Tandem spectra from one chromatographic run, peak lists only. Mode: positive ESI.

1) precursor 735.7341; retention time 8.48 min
88.113 | 12 / 369.352 | 100 / 604.607 | 5 / 630.623 | 6 / 645.557 | 20 / 645.604 | 5 / 663.572 | 12 / 698.605 | 98
709.714 | 28 / 735.734 | 31

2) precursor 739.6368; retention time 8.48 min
59.062 | 16 / 369.353 | 20 / 370.354 | 2 / 645.554 | 5 / 663.573 | 4 / 698.608 | 23 / 709.714 | 7 / 735.560 | 8
735.736 | 13 / 739.636 | 100

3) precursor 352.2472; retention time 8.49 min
57.035 | 2 / 59.051 | 3 / 59.060 | 6 / 59.068 | 3 / 74.098 | 100 / 87.048 | 3 / 101.058 | 5 / 115.074 | 9
175.130 | 3 / 335.240 | 5

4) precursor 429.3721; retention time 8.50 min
149.023 | 100 / 163.111 | 5 / 165.089 | 22 / 167.033 | 9 / 279.158 | 11 / 391.283 | 42 / 409.275 | 9 / 426.281 | 8
426.311 | 11 / 429.375 | 65

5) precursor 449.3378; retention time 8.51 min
59.063 | 100 / 149.022 | 7 / 165.091 | 6 / 391.282 | 11 / 409.275 | 4 / 429.245 | 4 / 429.375 | 29 / 445.277 | 4
445.369 | 6 / 449.342 | 27

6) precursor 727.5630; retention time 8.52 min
335.220 | 6 / 369.352 | 3 / 645.642 | 4 / 663.441 | 3 / 663.463 | 3 / 703.566 | 100 / 721.504 | 34 / 721.588 | 3
721.713 | 5 / 727.564 | 52

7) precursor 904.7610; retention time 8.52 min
184.072 | 45 / 613.484 | 22 / 703.563 | 74 / 721.499 | 21 / 727.561 | 65 / 758.225 | 23 / 758.572 | 100 / 759.226 | 17
763.633 | 59 / 869.722 | 30

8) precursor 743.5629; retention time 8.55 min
369.340 | 5 / 413.267 | 4 / 588.606 | 10 / 606.617 | 30 / 633.584 | 27 / 668.596 | 7 / 668.645 | 11 / 673.552 | 15
673.621 | 100 / 743.558 | 14

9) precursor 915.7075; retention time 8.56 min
184.072 | 11 / 413.264 | 5 / 606.622 | 3 / 633.583 | 3 / 673.577 | 5 / 673.625 | 8 / 743.552 | 3 / 803.556 | 2
856.715 | 73 / 915.703 | 100

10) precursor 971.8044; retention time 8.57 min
601.515 | 4 / 613.484 | 6 / 615.495 | 4 / 771.613 | 4 / 856.713 | 35 / 877.739 | 2 / 895.743 | 10 / 915.704 | 100
930.754 | 63 / 971.802 | 53

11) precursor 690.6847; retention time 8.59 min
413.268 | 4 / 606.606 | 2 / 606.630 | 2 / 618.621 | 21 / 624.634 | 4 / 636.631 | 5 / 652.655 | 4 / 654.626 | 10
670.615 | 100 / 684.627 | 92

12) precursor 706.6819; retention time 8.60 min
59.062 | 4 / 385.345 | 3 / 409.332 | 2 / 411.347 | 3 / 413.268 | 3 / 618.620 | 8 / 670.610 | 47 / 684.628 | 41
689.574 | 3 / 690.638 | 100

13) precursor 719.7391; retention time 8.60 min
385.349 | 6 / 409.327 | 5 / 411.350 | 7 / 618.628 | 8 / 670.616 | 36 / 671.572 | 5 / 684.628 | 35 / 690.635 | 100
706.604 | 38 / 706.686 | 19

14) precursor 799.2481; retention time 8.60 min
385.345 | 6 / 433.331 | 6 / 618.617 | 13 / 670.614 | 42 / 684.630 | 39 / 690.634 | 100 / 706.606 | 43 / 706.684 | 25
719.552 | 19 / 719.742 | 8

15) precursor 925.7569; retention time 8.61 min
184.072 | 28 / 618.626 | 1 / 670.615 | 5 / 684.628 | 6 / 690.636 | 12 / 706.592 | 5 / 706.691 | 3 / 719.555 | 4
799.672 | 5 / 843.737 | 100

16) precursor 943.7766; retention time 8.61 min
59.063 | 3 / 184.072 | 11 / 647.615 | 4 / 670.612 | 5 / 684.640 | 4 / 690.640 | 12 / 706.587 | 3 / 843.734 | 100
925.731 | 39 / 943.766 | 51

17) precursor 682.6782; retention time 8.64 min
439.369 | 3 / 461.364 | 5 / 656.606 | 2 / 658.612 | 96 / 661.539 | 100 / 661.613 | 12 / 665.461 | 4 / 672.561 | 2
672.625 | 64 / 682.672 | 5

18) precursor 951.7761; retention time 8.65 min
407.264 | 1 / 579.534 | 42 / 611.467 | 1 / 658.617 | 9 / 661.539 | 8 / 672.623 | 4 / 694.542 | 7 / 694.585 | 2
694.683 | 53 / 891.708 | 100

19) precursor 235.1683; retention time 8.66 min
57.072 | 14 / 57.078 | 7 / 101.067 | 10 / 123.052 | 7 / 135.045 | 3 / 179.102 | 8 / 179.108 | 11 / 184.964 | 4
218.121 | 10 / 235.169 | 100

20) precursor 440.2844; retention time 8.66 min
59.052 | 16 / 71.091 | 6 / 87.044 | 15 / 173.117 | 7 / 175.134 | 9 / 179.108 | 33 / 233.177 | 6 / 235.170 | 100
405.285 | 6 / 440.286 | 95

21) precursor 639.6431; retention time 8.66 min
179.106 | 19 / 198.989 | 8 / 203.126 | 9 / 231.151 | 8 / 235.169 | 53 / 265.277 | 9 / 440.291 | 80 / 440.347 | 8
603.635 | 18 / 621.625 | 100

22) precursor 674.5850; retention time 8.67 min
264.263 | 12 / 265.270 | 13 / 440.285 | 22 / 440.313 | 15 / 621.633 | 66 / 630.627 | 18 / 639.637 | 28 / 648.631 | 52
666.621 | 23 / 674.591 | 100

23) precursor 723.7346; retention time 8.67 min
88.112 | 37 / 369.352 | 41 / 370.357 | 39 / 618.621 | 17 / 621.634 | 18 / 648.633 | 18 / 666.648 | 9 / 674.588 | 54
688.603 | 88 / 723.731 | 100

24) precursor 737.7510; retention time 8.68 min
59.063 | 66 / 369.353 | 50 / 370.354 | 50 / 674.588 | 45 / 688.591 | 80 / 723.517 | 30 / 723.619 | 36 / 723.730 | 100
726.556 | 36 / 737.740 | 31

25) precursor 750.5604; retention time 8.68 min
88.112 | 6 / 369.349 | 4 / 370.357 | 9 / 618.625 | 4 / 621.637 | 5 / 723.617 | 5 / 723.739 | 15 / 726.559 | 9
737.613 | 100 / 750.557 | 56

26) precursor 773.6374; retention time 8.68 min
369.350 | 6 / 674.593 | 6 / 688.611 | 10 / 723.736 | 14 / 726.564 | 8 / 726.658 | 6 / 737.613 | 100 / 737.744 | 7
750.562 | 87 / 773.646 | 11

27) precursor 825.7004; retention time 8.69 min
370.354 | 6 / 597.478 | 7 / 723.732 | 19 / 726.562 | 7 / 726.651 | 10 / 737.614 | 100 / 737.755 | 11 / 750.561 | 85
773.634 | 34 / 825.692 | 72

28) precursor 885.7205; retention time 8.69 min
723.738 | 13 / 737.564 | 15 / 737.621 | 45 / 737.747 | 8 / 750.564 | 53 / 773.619 | 9 / 773.662 | 11 / 825.694 | 82
850.699 | 17 / 885.719 | 100

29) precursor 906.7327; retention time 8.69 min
184.072 | 20 / 577.516 | 29 / 589.483 | 32 / 615.499 | 41 / 737.611 | 37 / 747.606 | 26 / 750.553 | 38 / 825.700 | 49
871.739 | 47 / 885.723 | 100

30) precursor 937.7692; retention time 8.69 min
184.073 | 6 / 577.521 | 12 / 589.485 | 13 / 615.503 | 17 / 747.613 | 11 / 825.697 | 10 / 871.740 | 18 / 885.716 | 23
902.731 | 8 / 906.758 | 100

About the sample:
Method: QTOF positive mode
Run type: pooled QC
Project: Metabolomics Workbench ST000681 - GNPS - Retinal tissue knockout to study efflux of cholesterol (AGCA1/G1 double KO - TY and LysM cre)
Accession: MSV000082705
